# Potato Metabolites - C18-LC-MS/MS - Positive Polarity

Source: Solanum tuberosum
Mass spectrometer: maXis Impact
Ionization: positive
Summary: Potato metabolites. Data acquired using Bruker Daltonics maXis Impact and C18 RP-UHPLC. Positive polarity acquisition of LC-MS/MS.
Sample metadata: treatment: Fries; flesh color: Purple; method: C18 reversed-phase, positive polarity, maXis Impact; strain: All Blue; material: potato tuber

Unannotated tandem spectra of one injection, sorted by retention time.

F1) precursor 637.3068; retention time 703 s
strong (>30%): 637.310
medium (5-30%): 119.084 138.049 139.073 147.116 181.026 189.167 215.135 215.147 223.070 260.996 269.138 288.103 315.083 337.028 338.058 363.170 393.085 411.087 449.149 525.186 581.226

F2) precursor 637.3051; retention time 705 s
strong (>30%): 637.306
medium (5-30%): 147.116 159.082 215.140 231.076 351.165 393.086 449.151 450.153 581.249 582.248
weak (<5%): 97.051 119.085 126.064 168.072 175.016 264.837 269.132 269.177 271.250 289.925 352.177

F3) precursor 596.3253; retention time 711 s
strong (>30%): 138.054 144.067 552.497 553.497
medium (5-30%): 93.071 96.043 97.068 98.033 126.055 139.056 168.062 186.077 198.222 204.085 254.275 261.038 262.253 280.265 299.282 534.504 535.479 554.515

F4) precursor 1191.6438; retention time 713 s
strong (>30%): 552.499 553.501
medium (5-30%): 98.062 138.052 168.057 169.063 186.079 204.087 263.257 298.279 516.536 552.620 554.504
weak (<5%): 114.064 246.258 262.042 264.240 280.259 535.488 553.045 557.572 812.501

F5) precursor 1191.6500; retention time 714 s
strong (>30%): 552.500 553.500
medium (5-30%): 138.052 168.074 186.075 186.147 204.084 280.266 298.269 414.975 554.503
weak (<5%): 126.060 144.067 151.154 187.087 261.035 262.241 264.245 516.496 551.494 552.909 779.313

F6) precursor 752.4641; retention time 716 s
strong (>30%): 184.074
medium (5-30%): 97.035 138.058 186.078 204.085 552.508
weak (<5%): 86.098 91.056 168.065 170.073 262.254 275.177 299.289 411.302 574.315 615.524

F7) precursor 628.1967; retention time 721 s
strong (>30%): 223.064 225.045 281.048 285.011 299.066 355.069 356.071 357.064
medium (5-30%): 149.043 150.048 167.056 207.035 224.062 266.998 283.039 286.009 341.015 359.030 371.096 372.103 373.085 430.082

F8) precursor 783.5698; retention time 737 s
strong (>30%): 184.073
medium (5-30%): 185.077 783.570
weak (<5%): 124.998 186.079

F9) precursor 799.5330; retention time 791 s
strong (>30%): 799.530
medium (5-30%): 337.280 338.261 519.290 522.300
weak (<5%): 95.085 163.139 185.040 201.071 243.005 243.091 245.220 261.217 263.234 334.241 335.251 336.248 499.312 521.302 797.069 797.311 797.462

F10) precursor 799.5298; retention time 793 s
strong (>30%): 799.539
medium (5-30%): 97.023 104.079 109.029 123.127 145.040 151.110 164.113 184.070 335.261 358.742 463.209 519.287 520.282 521.307 522.320 617.493 620.491 713.463 743.459 757.016 790.504

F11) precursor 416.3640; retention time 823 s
strong (>30%): 151.076 152.080 191.107
medium (5-30%): 107.063 113.105 122.097 123.086 129.057 130.076 137.056 138.054 150.066 150.103 153.074 159.079 163.080 177.087 191.142 192.112 205.127 285.141 416.360
